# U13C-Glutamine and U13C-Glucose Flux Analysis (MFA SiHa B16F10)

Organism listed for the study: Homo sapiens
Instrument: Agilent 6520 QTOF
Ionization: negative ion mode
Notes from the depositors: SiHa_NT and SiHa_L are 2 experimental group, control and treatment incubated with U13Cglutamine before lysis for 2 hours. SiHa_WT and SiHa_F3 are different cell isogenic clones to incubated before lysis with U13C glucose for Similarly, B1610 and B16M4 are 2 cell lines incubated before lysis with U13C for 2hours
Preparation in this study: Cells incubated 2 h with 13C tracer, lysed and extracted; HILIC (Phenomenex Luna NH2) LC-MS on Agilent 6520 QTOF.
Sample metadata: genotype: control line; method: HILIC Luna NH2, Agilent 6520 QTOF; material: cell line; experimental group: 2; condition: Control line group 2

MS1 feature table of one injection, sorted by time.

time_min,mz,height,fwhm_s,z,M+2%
16.60,384.996,1.2e3,15,-,-
16.62,366.927,2.9e3,9,1,-
16.62,350.900,1.2e3,9,-,-
16.62,256.895,1.1e3,6,-,-
16.64,198.961,2.7e3,25,-,-
16.64,287.954,2.0e3,8,-,-
16.64,440.872,1.6e3,25,-,-
16.64,394.833,1.3e3,8,-,-
16.64,401.076,1.2e3,19,-,-
16.65,188.946,2.9e3,7,-,-
16.65,198.958,2.4e3,17,-,-
16.65,293.895,2.3e3,35,-,-
16.65,296.057,2.1e3,13,-,-
16.65,436.970,1.7e3,13,-,-
16.65,307.089,1.6e3,8,-,-
16.65,196.922,1.5e3,21,-,-
16.65,414.869,1.3e3,7,-,-
16.67,337.899,2.6e3,85,-,-
16.67,122.027,2.2e3,16,-,-
16.67,259.022,1.5e3,20,-,-
16.67,166.016,1.4e3,10,-,-
16.67,264.018,1.4e3,17,-,-
16.67,266.941,1.4e3,5,-,-
16.67,386.032,1.3e3,11,-,-
16.67,158.941,1.2e3,5,-,-
16.69,335.898,2.8e3,18,-,-
16.69,354.046,1.9e3,15,-,-
16.69,474.839,1.7e3,13,1,-
16.69,275.099,1.7e3,14,-,-
16.69,386.038,1.7e3,11,-,-
16.69,346.057,1.5e3,18,-,-
16.69,351.072,1.2e3,8,-,-
16.70,309.087,1.8e3,32,-,-
16.72,307.085,1.9e3,12,-,-
16.72,145.016,1.7e3,9,-,-
16.72,328.054,1.7e3,43,-,-
16.72,285.098,1.6e3,46,-,-
16.72,310.093,1.3e3,17,-,-
16.74,146.030,1.6e3,35,-,-
16.75,214.919,2.2e3,13,-,-
16.75,412.826,1.4e3,11,-,-
16.75,351.075,1.2e3,19,-,-
16.77,121.031,2.6e3,17,-,-
16.77,364.886,1.3e3,9,-,-
16.79,294.895,3.2e3,36,-,-
16.79,165.021,2.5e3,16,-,-
16.79,271.099,1.6e3,40,-,-
16.80,208.071,1.3e3,35,-,-
16.82,255.020,1.3e3,15,-,-
16.84,240.875,2.9e3,18,-,-
16.84,237.874,1.8e3,11,-,-
16.84,228.932,1.8e3,23,-,-
16.84,289.068,1.5e3,30,-,-
16.85,112.938,2.3e3,20,-,-
16.85,244.906,1.2e3,7,-,-
16.87,177.040,1.9e3,8,-,-
16.87,234.875,1.7e3,15,-,-
16.87,193.057,1.6e3,51,-,-
16.89,316.883,1.6e3,10,-,-
16.89,416.267,1.3e3,11,-,-
16.90,433.292,1.3e3,19,-,-
16.92,358.879,1.3e3,24,-,-
16.92,587.306,1.2e3,27,1,-
16.94,216.922,2.7e3,12,-,-
16.95,196.994,2.2e3,35,-,-
16.95,285.048,1.8e3,46,-,-
16.95,208.074,1.3e3,11,-,-
16.97,270.883,2.1e3,38,-,-
16.97,257.926,1.4e3,19,-,-
16.99,220.892,1.6e3,18,-,-
16.99,195.940,1.4e3,33,-,-
16.99,289.062,1.2e3,10,-,-
16.99,449.287,1.2e3,30,-,-
17.00,198.961,2.0e3,15,-,-
17.00,634.134,1.8e3,9,-,-
17.00,659.120,1.4e3,22,-,-
17.00,276.939,1.3e3,19,-,-
17.00,475.301,1.2e3,29,-,-
17.02,618.166,2.0e3,21,-,-
17.02,238.895,1.7e3,13,-,-
17.02,192.904,1.7e3,23,-,-
17.02,657.117,1.6e3,23,-,-
17.02,307.580,1.4e3,12,-,-
17.02,449.687,1.4e3,24,-,-
17.02,305.571,1.4e3,20,-,-
17.02,304.064,1.3e3,22,-,-
17.02,432.262,1.2e3,15,-,-
17.02,175.956,1.2e3,5,-,-
17.04,638.142,2.0e3,21,1,-
17.04,306.575,1.6e3,13,-,-
17.04,656.115,1.2e3,22,-,-
17.05,633.126,3.2e3,24,1,-
17.05,274.892,3.0e3,12,-,-
17.05,655.112,1.7e3,19,-,-
17.05,658.121,1.3e3,24,-,-
17.07,305.069,2.4e3,23,-,-
17.07,256.957,1.4e3,47,-,-
17.09,612.148,3.6e3,22,-,-
17.09,449.185,2.8e3,27,1,-
17.09,899.375,2.1e3,24,1,-
